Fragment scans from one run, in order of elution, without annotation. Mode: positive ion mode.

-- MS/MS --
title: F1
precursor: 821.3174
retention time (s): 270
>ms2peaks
326.1207 : 126
385.0970 : 137
386.0898 : 193
410.9609 : 88
540.0206 : 88
584.2852 : 109
599.2891 : 77
772.6684 : 84
818.3596 : 112
821.3277 : 1000

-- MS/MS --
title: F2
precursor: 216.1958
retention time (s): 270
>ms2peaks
87.0423 : 118
96.0934 : 115
151.9395 : 115
154.1527 : 95
155.1057 : 98
156.1731 : 161
174.1828 : 990
181.1268 : 111
211.0196 : 102
216.1978 : 1000

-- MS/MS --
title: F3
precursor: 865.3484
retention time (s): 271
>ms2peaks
277.1936 : 109
303.1148 : 109
386.1023 : 118
496.2924 : 95
806.9818 : 132
838.9711 : 104
852.0720 : 98
861.3591 : 104
862.3931 : 95
865.3484 : 1000

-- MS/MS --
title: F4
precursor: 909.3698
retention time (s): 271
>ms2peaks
273.2604 : 104
341.1177 : 129
367.1359 : 101
386.0860 : 182
707.2182 : 101
806.0962 : 92
847.3720 : 109
889.4047 : 92
905.4197 : 199
909.3748 : 1000

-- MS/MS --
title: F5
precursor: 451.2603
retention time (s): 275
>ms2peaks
146.0815 : 106
169.1135 : 175
351.2565 : 127
366.2209 : 113
391.2570 : 192
401.7386 : 113
418.3255 : 113
427.4651 : 137
449.2591 : 161
451.2603 : 1000

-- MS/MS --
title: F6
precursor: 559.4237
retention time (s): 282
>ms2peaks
117.0895 : 1000
141.0848 : 172
175.1347 : 237
210.1243 : 237
223.1259 : 172
225.1010 : 207
233.1061 : 192
309.2095 : 192
541.3886 : 879
543.4000 : 202

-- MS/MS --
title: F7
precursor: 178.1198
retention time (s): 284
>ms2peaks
91.0531 : 70
98.9836 : 60
118.9185 : 60
119.0470 : 54
120.0518 : 62
140.9967 : 46
149.0134 : 44
153.9374 : 52
155.9817 : 48
178.1226 : 1000

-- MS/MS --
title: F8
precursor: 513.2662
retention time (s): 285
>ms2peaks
84.0444 : 114
85.0858 : 124
113.0949 : 138
156.0787 : 114
189.1294 : 110
267.9439 : 162
417.2405 : 121
503.3079 : 121
511.2372 : 128
513.2684 : 1000

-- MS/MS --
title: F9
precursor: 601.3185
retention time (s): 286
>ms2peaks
117.0557 : 86
143.0825 : 84
173.0099 : 74
245.2277 : 64
257.1494 : 68
419.1989 : 99
449.7256 : 99
521.0611 : 66
599.2855 : 172
601.3195 : 1000

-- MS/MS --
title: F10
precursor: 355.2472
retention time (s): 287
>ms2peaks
91.0555 : 129
140.0070 : 132
149.0591 : 72
159.1156 : 79
172.0941 : 107
185.0181 : 88
235.2249 : 69
263.2487 : 97
307.9305 : 69
355.2491 : 1000

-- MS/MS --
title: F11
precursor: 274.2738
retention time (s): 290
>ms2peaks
88.0726 : 54
158.9975 : 62
223.1829 : 64
230.2448 : 37
238.1863 : 45
251.1531 : 56
256.2623 : 105
257.1907 : 37
262.1187 : 74
274.2769 : 1000

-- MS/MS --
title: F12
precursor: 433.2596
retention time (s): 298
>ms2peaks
109.0634 : 114
137.0461 : 96
221.1471 : 94
235.1703 : 96
272.9815 : 117
407.1042 : 140
412.1166 : 101
430.1335 : 96
430.7216 : 127
433.2535 : 1000

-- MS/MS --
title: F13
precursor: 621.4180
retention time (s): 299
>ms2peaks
243.9423 : 142
245.9354 : 236
331.9515 : 161
393.9698 : 143
455.9894 : 136
475.9937 : 143
477.9897 : 169
540.0046 : 540
558.0126 : 185
621.4174 : 1000

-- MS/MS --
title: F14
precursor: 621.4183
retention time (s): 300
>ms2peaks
245.9397 : 108
247.9339 : 141
331.9550 : 148
393.9707 : 188
455.9878 : 132
475.9928 : 109
477.9874 : 210
540.0049 : 431
558.0146 : 158
621.4169 : 1000

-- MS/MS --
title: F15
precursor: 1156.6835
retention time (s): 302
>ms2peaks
184.1683 : 170
212.1634 : 364
425.2446 : 206
538.3231 : 264
669.4244 : 224
752.4517 : 239
858.4827 : 158
859.4954 : 186
945.5222 : 448
1156.6931 : 1000

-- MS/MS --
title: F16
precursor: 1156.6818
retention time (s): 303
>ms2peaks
212.1654 : 664
214.0821 : 354
317.1805 : 239
415.2514 : 391
443.2591 : 270
538.3423 : 415
556.3369 : 376
669.4166 : 309
945.5220 : 540
1156.6918 : 1000

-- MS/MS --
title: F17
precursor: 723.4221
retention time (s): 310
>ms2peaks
227.1102 : 101
373.2625 : 93
411.2501 : 1000
412.2564 : 246
413.2663 : 85
437.1855 : 95
445.2206 : 126
703.2981 : 122
720.4072 : 79
721.3168 : 132

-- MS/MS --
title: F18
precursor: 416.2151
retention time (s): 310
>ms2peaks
107.0853 : 22
119.0848 : 1000
120.0869 : 116
129.0534 : 25
135.0790 : 168
281.1379 : 24
416.2153 : 34

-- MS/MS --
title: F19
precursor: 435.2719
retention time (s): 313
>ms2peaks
165.1007 : 75
325.1625 : 143
387.1576 : 194
405.1664 : 83
406.1670 : 155
423.1689 : 222
428.1815 : 97
430.1299 : 98
433.2530 : 173
435.2710 : 1000

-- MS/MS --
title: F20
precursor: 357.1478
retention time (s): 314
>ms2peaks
107.0687 : 76
133.0937 : 115
161.1318 : 74
200.0918 : 93
223.1805 : 98
231.0934 : 74
238.0959 : 66
263.2309 : 98
312.0028 : 68
357.1470 : 1000

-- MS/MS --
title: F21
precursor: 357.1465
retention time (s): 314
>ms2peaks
185.0270 : 83
195.0826 : 92
202.0863 : 124
213.1649 : 95
217.0802 : 86
314.1861 : 200
315.1833 : 108
323.2447 : 133
346.2056 : 86
357.1469 : 1000

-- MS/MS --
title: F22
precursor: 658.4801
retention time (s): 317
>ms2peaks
115.0750 : 85
117.0902 : 1000
175.1337 : 539
233.1735 : 392
291.2171 : 137
343.1141 : 61
349.2564 : 75
407.3007 : 66
483.3561 : 58
658.4799 : 118

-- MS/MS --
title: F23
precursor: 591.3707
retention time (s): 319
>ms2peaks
173.0227 : 96
173.1332 : 76
227.1311 : 92
301.1852 : 78
369.2438 : 82
391.0412 : 80
545.3675 : 126
547.1873 : 85
589.2820 : 101
591.3710 : 1000

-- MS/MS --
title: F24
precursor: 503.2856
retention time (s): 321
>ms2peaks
121.1013 : 60
158.1179 : 64
187.1444 : 69
367.2099 : 99
380.2121 : 66
386.9534 : 62
401.1764 : 71
419.7538 : 66
427.2296 : 126
503.2809 : 1000

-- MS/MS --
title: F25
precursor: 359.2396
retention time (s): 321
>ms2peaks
158.0509 : 77
209.1412 : 86
229.1989 : 77
240.2087 : 83
296.8611 : 80
333.2651 : 89
356.2678 : 80
357.1472 : 598
357.1922 : 131
359.2407 : 1000

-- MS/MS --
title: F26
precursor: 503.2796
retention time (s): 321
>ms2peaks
118.0768 : 66
121.1019 : 70
200.1527 : 68
236.0425 : 78
327.2624 : 76
427.2386 : 123
440.1599 : 68
458.1606 : 88
487.2434 : 76
503.2791 : 1000

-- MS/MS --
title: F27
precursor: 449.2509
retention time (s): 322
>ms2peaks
362.1649 : 226
384.1211 : 186
405.1597 : 292
421.1369 : 438
422.1397 : 213
426.1405 : 362
437.1895 : 243
444.1512 : 362
445.1474 : 379
449.2536 : 1000

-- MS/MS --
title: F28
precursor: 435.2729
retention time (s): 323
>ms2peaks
98.9809 : 74
147.0441 : 80
169.0987 : 59
387.1501 : 131
405.1636 : 180
406.1648 : 77
423.1706 : 132
424.1751 : 98
428.1765 : 156
435.2718 : 1000

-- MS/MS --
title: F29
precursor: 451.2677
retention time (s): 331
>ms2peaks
195.0608 : 120
240.1184 : 106
321.1675 : 139
363.1787 : 237
383.0741 : 125
421.1732 : 114
426.1350 : 156
444.1566 : 178
448.2568 : 109
451.2670 : 1000

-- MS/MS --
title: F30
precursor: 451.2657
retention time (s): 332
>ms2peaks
182.0455 : 84
195.0622 : 116
266.1514 : 77
363.1805 : 170
383.0948 : 105
391.2057 : 62
405.1642 : 84
421.1333 : 87
444.1477 : 84
451.2637 : 1000

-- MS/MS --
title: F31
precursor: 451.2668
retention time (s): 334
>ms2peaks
137.0477 : 296
137.0965 : 218
182.0554 : 207
183.0588 : 182
195.0611 : 254
295.1417 : 142
363.1725 : 291
426.1332 : 156
439.1743 : 159
451.2668 : 1000

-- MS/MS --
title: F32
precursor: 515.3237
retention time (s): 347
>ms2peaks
133.0954 : 67
137.0442 : 1000
138.0475 : 173
155.1470 : 48
199.1324 : 83
381.2690 : 70
401.3326 : 59
472.1876 : 87
513.3190 : 124
515.3243 : 800

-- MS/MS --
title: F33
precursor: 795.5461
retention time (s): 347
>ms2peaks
313.2641 : 29
331.2426 : 27
371.1581 : 25
429.2108 : 31
454.2834 : 38
613.3200 : 26
708.4515 : 26
791.5773 : 71
792.6275 : 43
795.5488 : 1000

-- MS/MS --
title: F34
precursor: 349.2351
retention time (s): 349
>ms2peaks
141.0916 : 66
151.1506 : 183
156.0098 : 57
195.1418 : 96
271.1907 : 128
296.2500 : 77
303.2084 : 64
306.8974 : 68
347.1286 : 55
349.2359 : 1000

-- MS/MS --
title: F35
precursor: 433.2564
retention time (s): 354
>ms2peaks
106.0478 : 71
145.0590 : 60
177.1624 : 108
326.2688 : 243
345.1671 : 1000
346.1682 : 144
357.2290 : 65
413.3022 : 92
415.2438 : 60
433.2554 : 295

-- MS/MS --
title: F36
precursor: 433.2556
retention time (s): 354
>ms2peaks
145.0612 : 60
177.1635 : 185
326.2699 : 117
345.1661 : 1000
346.1711 : 236
357.2291 : 87
413.3062 : 68
415.2505 : 124
416.2541 : 93
433.2585 : 361

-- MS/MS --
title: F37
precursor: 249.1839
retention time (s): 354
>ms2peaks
107.0565 : 74
124.0873 : 77
137.0579 : 80
149.0926 : 89
189.0023 : 62
193.1198 : 174
239.1616 : 74
249.1817 : 1000

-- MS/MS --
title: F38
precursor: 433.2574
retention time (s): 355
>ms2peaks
177.1631 : 300
182.0556 : 112
208.0693 : 81
264.1327 : 190
345.1678 : 1000
346.1718 : 161
357.2287 : 202
415.2475 : 162
416.2507 : 90
433.2568 : 495

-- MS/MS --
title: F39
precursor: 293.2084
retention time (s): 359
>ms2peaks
111.0813 : 77
149.0176 : 86
151.1137 : 101
190.0926 : 74
215.1451 : 83
219.2047 : 74
221.2026 : 101
277.2169 : 83
283.7037 : 101
293.2121 : 1000

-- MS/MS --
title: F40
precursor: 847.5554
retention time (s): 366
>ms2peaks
182.0524 : 99
195.0635 : 56
347.1823 : 484
348.1794 : 100
417.2635 : 155
418.2576 : 67
435.2719 : 1000
436.2740 : 254
437.2815 : 43
845.5190 : 54

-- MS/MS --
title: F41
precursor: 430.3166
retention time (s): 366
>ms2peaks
81.0321 : 434
81.0667 : 243
109.0990 : 293
113.0593 : 232
121.0619 : 238
123.1152 : 235
195.1369 : 1000
197.1171 : 214
235.1664 : 419
301.2547 : 771

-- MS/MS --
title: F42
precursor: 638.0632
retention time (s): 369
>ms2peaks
89.0585 : 942
121.0645 : 287
133.0849 : 850
177.1108 : 661
221.1389 : 394
247.2045 : 271
291.2317 : 269
636.0732 : 406
636.4101 : 349
638.0608 : 1000

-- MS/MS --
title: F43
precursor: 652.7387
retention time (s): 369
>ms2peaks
89.0576 : 843
133.0846 : 1000
166.0891 : 279
177.1111 : 417
221.1399 : 312
247.2071 : 265
645.4063 : 286
650.7495 : 533
651.0881 : 409
652.7322 : 892

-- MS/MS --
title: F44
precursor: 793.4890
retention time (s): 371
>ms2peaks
89.0580 : 280
121.0638 : 93
124.0815 : 86
133.0852 : 335
177.1131 : 113
221.1375 : 84
247.2040 : 140
291.2309 : 158
790.9987 : 939
791.5018 : 1000

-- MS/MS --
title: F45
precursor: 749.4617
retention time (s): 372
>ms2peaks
89.0581 : 248
133.0857 : 352
177.1119 : 184
221.1397 : 167
247.2076 : 112
291.2314 : 94
738.4556 : 85
738.9572 : 84
746.9727 : 1000
747.4721 : 795

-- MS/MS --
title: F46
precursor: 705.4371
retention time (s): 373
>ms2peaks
89.0591 : 263
133.0850 : 383
177.1132 : 202
221.1362 : 109
247.2066 : 132
265.1646 : 82
291.2314 : 149
694.4323 : 142
702.9473 : 1000
703.4470 : 749

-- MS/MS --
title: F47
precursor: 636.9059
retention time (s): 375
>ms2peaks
89.0580 : 530
121.0639 : 146
133.0840 : 326
177.1106 : 279
291.2331 : 160
625.9241 : 161
628.3935 : 145
634.4323 : 151
634.9310 : 141
636.9070 : 1000

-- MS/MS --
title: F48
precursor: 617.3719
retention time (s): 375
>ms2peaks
89.0574 : 163
133.0849 : 199
177.1120 : 126
221.1398 : 66
291.2315 : 110
606.3826 : 95
606.8785 : 83
614.8938 : 294
615.3938 : 266
617.3698 : 1000

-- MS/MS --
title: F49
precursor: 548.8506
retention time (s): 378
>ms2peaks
89.0586 : 1000
133.0856 : 669
165.0900 : 324
177.1129 : 572
199.1207 : 299
232.1295 : 393
247.2054 : 293
291.2332 : 449
540.3341 : 445
548.8517 : 792

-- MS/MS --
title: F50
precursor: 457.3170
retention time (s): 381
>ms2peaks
80.9489 : 37
99.0411 : 35
109.9669 : 41
133.0882 : 61
137.0454 : 583
164.1124 : 41
177.1217 : 56
209.1482 : 36
452.7877 : 40
457.3160 : 1000

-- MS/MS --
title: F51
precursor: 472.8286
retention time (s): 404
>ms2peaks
85.0970 : 435
87.0431 : 375
89.0581 : 1000
133.0856 : 920
166.0880 : 475
177.1113 : 870
210.1177 : 355
373.2127 : 510
377.2150 : 370
464.3192 : 660

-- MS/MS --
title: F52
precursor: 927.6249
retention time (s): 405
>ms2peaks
565.3531 : 45
625.3717 : 64
685.3953 : 46
865.4481 : 42
923.5070 : 109
923.6776 : 86
924.5013 : 83
924.6766 : 42
925.4789 : 384
927.6271 : 1000

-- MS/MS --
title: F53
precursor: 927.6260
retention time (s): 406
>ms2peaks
565.3540 : 56
685.3951 : 56
805.4330 : 66
865.4487 : 106
923.5045 : 68
923.6855 : 70
924.5029 : 68
924.6659 : 62
925.4810 : 503
927.6256 : 1000

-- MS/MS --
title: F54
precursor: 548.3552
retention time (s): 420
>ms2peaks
89.0590 : 83
133.0825 : 103
155.1021 : 84
177.1125 : 75
186.1236 : 75
210.1149 : 93
537.3657 : 130
537.8649 : 101
546.3748 : 152
548.3543 : 1000

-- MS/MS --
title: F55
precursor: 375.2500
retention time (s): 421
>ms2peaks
97.0626 : 55
110.1053 : 70
133.0815 : 75
243.1891 : 83
259.2066 : 59
281.2733 : 70
315.2268 : 75
358.2707 : 81
373.2561 : 88
375.2532 : 1000

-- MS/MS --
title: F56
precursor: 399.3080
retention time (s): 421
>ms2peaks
81.0691 : 105
86.0919 : 70
116.9576 : 75
204.1881 : 79
261.2197 : 68
275.2155 : 72
352.3558 : 89
397.2881 : 154
397.3533 : 79
399.3109 : 1000

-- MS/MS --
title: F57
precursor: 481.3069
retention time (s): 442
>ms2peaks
89.0568 : 48
133.0834 : 58
177.1100 : 42
188.1017 : 67
283.2609 : 156
344.3298 : 38
377.2292 : 49
402.8081 : 39
479.3353 : 58
481.3096 : 1000

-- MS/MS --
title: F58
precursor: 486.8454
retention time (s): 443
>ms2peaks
89.0579 : 1000
133.0858 : 747
166.0852 : 626
177.1147 : 500
210.1127 : 423
276.1509 : 346
362.2225 : 428
373.2085 : 835
478.3307 : 593
486.8517 : 313

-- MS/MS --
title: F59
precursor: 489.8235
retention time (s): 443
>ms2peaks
89.0557 : 133
133.0862 : 114
166.0826 : 162
177.1107 : 101
188.1057 : 252
189.1071 : 107
315.2417 : 91
373.2148 : 142
487.8288 : 128
489.8260 : 1000

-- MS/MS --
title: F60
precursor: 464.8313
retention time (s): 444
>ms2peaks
89.0598 : 471
117.0920 : 1000
133.0809 : 431
188.1058 : 561
212.8113 : 398
232.1285 : 878
286.2074 : 398
315.2401 : 423
351.2065 : 521
463.2885 : 512

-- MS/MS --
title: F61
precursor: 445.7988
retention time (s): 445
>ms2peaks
80.0526 : 195
89.0549 : 281
133.0840 : 281
149.0970 : 676
165.0919 : 305
183.1738 : 219
364.8369 : 186
427.3660 : 195
443.3198 : 419
445.8045 : 1000

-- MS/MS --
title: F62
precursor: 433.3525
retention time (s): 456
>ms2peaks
98.9832 : 54
120.0799 : 118
166.0857 : 92
167.0886 : 31
283.2628 : 1000
284.2667 : 169
285.2664 : 22
431.3389 : 21

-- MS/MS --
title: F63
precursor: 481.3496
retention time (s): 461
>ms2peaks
87.0422 : 35
120.0814 : 45
177.1104 : 30
183.1798 : 31
301.3015 : 32
334.3403 : 32
358.9963 : 31
415.2615 : 31
479.3777 : 40
481.3528 : 1000

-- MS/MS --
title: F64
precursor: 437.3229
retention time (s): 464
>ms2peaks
98.9827 : 1000
99.1080 : 30
116.9938 : 55
186.2256 : 39
195.1141 : 32
288.8730 : 30
375.2177 : 31
381.1745 : 37
435.3879 : 50
437.3262 : 677

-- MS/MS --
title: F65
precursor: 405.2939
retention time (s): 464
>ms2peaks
85.1012 : 81
89.0593 : 145
116.9911 : 75
121.1032 : 81
149.0250 : 84
248.9442 : 117
345.2801 : 81
385.2198 : 78
389.3331 : 109
405.2984 : 1000

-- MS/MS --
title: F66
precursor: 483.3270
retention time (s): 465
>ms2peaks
177.9230 : 88
179.1782 : 97
281.2314 : 91
324.2783 : 84
352.1866 : 84
386.3710 : 101
463.3980 : 81
464.3818 : 143
481.3463 : 500
483.3296 : 1000

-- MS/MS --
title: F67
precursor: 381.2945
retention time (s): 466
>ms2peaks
88.0475 : 204
131.0599 : 76
132.1068 : 82
252.7550 : 85
334.3091 : 126
337.2713 : 91
338.3424 : 384
363.3245 : 85
379.3073 : 255
381.2969 : 1000

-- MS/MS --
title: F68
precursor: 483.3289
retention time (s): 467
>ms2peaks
81.0280 : 96
107.0763 : 96
172.1148 : 113
206.1187 : 124
315.2502 : 103
372.7918 : 134
411.2129 : 103
480.5453 : 179
481.3590 : 268
483.3271 : 1000

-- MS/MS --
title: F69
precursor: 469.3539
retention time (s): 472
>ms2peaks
98.9838 : 58
135.1110 : 54
191.1797 : 56
256.2737 : 56
349.3246 : 66
466.3803 : 99
466.5078 : 105
466.5414 : 203
467.5292 : 136
469.3512 : 1000

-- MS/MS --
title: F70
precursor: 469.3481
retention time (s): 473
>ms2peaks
89.0644 : 40
177.1111 : 82
183.2085 : 37
193.1936 : 40
199.1172 : 48
242.2519 : 40
289.2921 : 54
466.5426 : 111
467.5409 : 114
469.3505 : 1000

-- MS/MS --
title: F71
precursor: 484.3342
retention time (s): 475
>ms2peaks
166.1287 : 137
173.1557 : 122
267.2758 : 125
311.2949 : 1000
312.2989 : 326
377.2026 : 120
378.2187 : 128
385.9415 : 125
481.3533 : 178
482.3983 : 140

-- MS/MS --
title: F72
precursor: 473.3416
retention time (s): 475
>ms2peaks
133.0869 : 362
175.1427 : 84
177.0968 : 84
265.1517 : 108
309.2253 : 86
311.2939 : 1000
311.3386 : 86
312.2963 : 116
420.2451 : 88
471.3219 : 323

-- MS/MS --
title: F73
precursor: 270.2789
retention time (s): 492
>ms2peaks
81.0664 : 20
83.0882 : 26
85.1019 : 34
93.0687 : 18
97.1005 : 27
195.1346 : 29
213.1268 : 25
235.0967 : 21
270.2764 : 1000

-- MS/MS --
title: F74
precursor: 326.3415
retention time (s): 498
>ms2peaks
85.1004 : 80
87.0420 : 65
119.0833 : 74
184.1979 : 83
186.2199 : 62
252.0750 : 59
284.2912 : 86
310.3123 : 59
324.3293 : 83
326.3440 : 1000

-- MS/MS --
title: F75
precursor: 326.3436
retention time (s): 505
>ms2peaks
186.2188 : 125
195.1251 : 59
251.0051 : 61
271.2861 : 69
284.2940 : 260
285.2892 : 61
286.3141 : 64
299.2614 : 88
324.3511 : 115
326.3440 : 1000

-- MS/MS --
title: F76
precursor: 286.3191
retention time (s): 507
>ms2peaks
82.0739 : 32
84.0718 : 44
113.1302 : 26
155.0858 : 30
160.9162 : 45
187.1514 : 25
266.2845 : 49
270.1398 : 30
284.2916 : 1000
284.3394 : 57

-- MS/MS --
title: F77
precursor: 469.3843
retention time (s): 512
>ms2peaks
143.0904 : 31
155.0111 : 71
247.2574 : 44
299.2572 : 44
392.2765 : 36
466.3174 : 32
466.5355 : 219
467.3296 : 109
467.5364 : 172
469.3846 : 1000

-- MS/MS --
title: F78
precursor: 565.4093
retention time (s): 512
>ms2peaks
117.0916 : 138
169.1268 : 126
282.2777 : 235
302.2130 : 138
310.3100 : 214
311.2960 : 243
419.1858 : 120
476.4603 : 132
562.3342 : 167
565.4045 : 1000

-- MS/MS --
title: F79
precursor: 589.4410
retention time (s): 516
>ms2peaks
115.1111 : 293
117.0898 : 1000
118.0930 : 87
165.0910 : 105
173.1503 : 121
175.1333 : 565
215.1647 : 89
233.1756 : 147
291.2157 : 162
587.4172 : 176

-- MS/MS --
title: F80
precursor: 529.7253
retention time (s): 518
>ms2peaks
99.0807 : 184
108.0836 : 157
117.0907 : 828
146.1061 : 128
175.1318 : 1000
176.1371 : 112
233.1743 : 337
234.1773 : 130
339.3174 : 102
458.3992 : 78

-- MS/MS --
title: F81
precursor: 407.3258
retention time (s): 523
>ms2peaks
98.9834 : 1000
116.9953 : 120
147.1190 : 83
155.0100 : 71
163.1377 : 91
197.0553 : 108
287.2757 : 77
307.2659 : 71
327.2725 : 68
405.3422 : 91

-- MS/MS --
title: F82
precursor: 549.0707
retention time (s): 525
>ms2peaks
99.0797 : 317
115.0753 : 323
117.0896 : 474
146.1110 : 333
165.0877 : 229
175.1307 : 1000
176.1376 : 170
233.1763 : 500
282.2775 : 137
546.4006 : 193

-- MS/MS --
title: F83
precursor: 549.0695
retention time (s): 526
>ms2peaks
88.0452 : 59
115.0704 : 92
117.0904 : 513
118.0946 : 72
166.1291 : 110
175.1332 : 1000
233.1720 : 169
296.2532 : 138
311.2958 : 206
508.5533 : 63

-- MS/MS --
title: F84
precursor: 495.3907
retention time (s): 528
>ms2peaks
85.0987 : 63
87.0439 : 66
98.9553 : 46
98.9831 : 1000
100.9853 : 46
175.1435 : 57
267.1663 : 174
435.3622 : 148
457.3463 : 75
493.5473 : 93

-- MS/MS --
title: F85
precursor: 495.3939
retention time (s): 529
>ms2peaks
87.0423 : 55
98.9834 : 1000
116.9936 : 64
267.1762 : 119
283.1823 : 116
435.3672 : 258
436.3623 : 84
450.3236 : 82
458.3497 : 122
492.4962 : 79

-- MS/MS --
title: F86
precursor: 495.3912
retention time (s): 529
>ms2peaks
89.0507 : 35
98.9831 : 1000
116.9897 : 55
267.1762 : 109
269.1829 : 49
285.1730 : 46
435.3516 : 147
435.3852 : 39
436.3574 : 121
457.3337 : 68

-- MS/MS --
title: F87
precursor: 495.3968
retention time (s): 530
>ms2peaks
98.9831 : 1000
116.9951 : 45
247.0531 : 56
267.1699 : 331
271.3130 : 40
435.3614 : 218
436.3666 : 85
457.3424 : 120
472.3469 : 35
492.3559 : 35

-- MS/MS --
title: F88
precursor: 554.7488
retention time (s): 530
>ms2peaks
81.0285 : 183
99.0799 : 152
117.0896 : 1000
118.0940 : 139
146.1117 : 148
175.1299 : 387
186.1222 : 414
204.1532 : 186
215.1456 : 222
233.1739 : 252

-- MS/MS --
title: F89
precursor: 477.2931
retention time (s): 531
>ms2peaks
98.9832 : 1000
116.9937 : 67
253.0390 : 22
267.1688 : 123
365.1687 : 53
421.2343 : 27
435.3616 : 144
436.3647 : 33

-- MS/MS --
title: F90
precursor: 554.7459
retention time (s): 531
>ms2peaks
99.0784 : 164
108.0861 : 204
117.0895 : 1000
175.1337 : 496
186.1247 : 423
233.1785 : 245
234.1805 : 143
244.1703 : 235
302.2099 : 126
331.2157 : 171

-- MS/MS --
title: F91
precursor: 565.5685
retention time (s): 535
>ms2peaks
117.0897 : 439
233.1756 : 311
282.2794 : 952
283.2798 : 256
309.3214 : 459
310.3121 : 1000
311.3130 : 256
327.3405 : 396
563.3649 : 245
565.5699 : 852

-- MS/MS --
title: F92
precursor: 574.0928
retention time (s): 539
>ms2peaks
81.0287 : 253
117.0901 : 1000
175.1321 : 524
186.1264 : 197
204.1541 : 137
215.1465 : 253
233.1716 : 230
244.1665 : 132
291.2207 : 165
571.4227 : 211

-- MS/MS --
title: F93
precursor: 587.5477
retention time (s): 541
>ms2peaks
87.0387 : 54
117.0893 : 51
200.1141 : 49
204.1533 : 92
247.8339 : 51
268.2027 : 46
363.1708 : 47
585.4065 : 210
585.4750 : 103
587.5462 : 1000

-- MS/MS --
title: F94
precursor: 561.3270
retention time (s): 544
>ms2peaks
124.0864 : 62
281.2951 : 135
282.2799 : 1000
299.3065 : 153
309.3229 : 112
310.3107 : 935
311.3155 : 68
327.3360 : 117
559.3826 : 94
561.3282 : 85

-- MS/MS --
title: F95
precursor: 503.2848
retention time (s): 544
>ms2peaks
79.0199 : 95
83.0844 : 85
99.0438 : 79
116.0687 : 120
139.0107 : 82
146.1093 : 120
215.0318 : 79
227.1995 : 95
501.3753 : 104
503.2887 : 1000

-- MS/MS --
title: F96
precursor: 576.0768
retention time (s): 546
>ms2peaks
81.0306 : 442
117.0898 : 749
137.1058 : 294
175.1314 : 1000
186.1255 : 772
215.1465 : 356
233.1732 : 320
244.1670 : 439
389.2508 : 323
573.3580 : 393

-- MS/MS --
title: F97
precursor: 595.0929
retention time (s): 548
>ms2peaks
81.0298 : 176
87.0424 : 215
117.0902 : 1000
175.1319 : 442
186.1243 : 263
215.1450 : 407
233.1749 : 273
291.2200 : 135
310.3075 : 177
593.5909 : 135

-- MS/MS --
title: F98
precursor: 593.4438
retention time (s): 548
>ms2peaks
87.0417 : 237
117.0884 : 880
175.1329 : 952
186.1239 : 739
233.1754 : 1000
291.2213 : 323
309.3233 : 268
310.3183 : 258
313.2739 : 268
327.3414 : 268

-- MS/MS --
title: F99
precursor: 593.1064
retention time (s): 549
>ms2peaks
99.0784 : 282
117.0895 : 1000
175.1330 : 819
186.1240 : 780
204.1549 : 288
233.1728 : 398
291.2206 : 229
310.3123 : 508
331.2277 : 280
590.3787 : 266

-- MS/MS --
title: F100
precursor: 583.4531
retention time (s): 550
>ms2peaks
81.0680 : 72
99.0788 : 92
117.0886 : 168
175.1334 : 97
233.1752 : 76
291.2146 : 86
399.2201 : 76
463.2559 : 77
581.9123 : 79
583.4535 : 1000

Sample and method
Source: Homo sapiens
Acquired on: maXis
Study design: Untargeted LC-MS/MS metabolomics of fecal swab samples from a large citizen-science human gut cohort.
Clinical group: unhealthy (not otherwise specified)
Extract: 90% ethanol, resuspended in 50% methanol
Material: feces
Title: AmericanGut3K dataset
Tags: Fecal
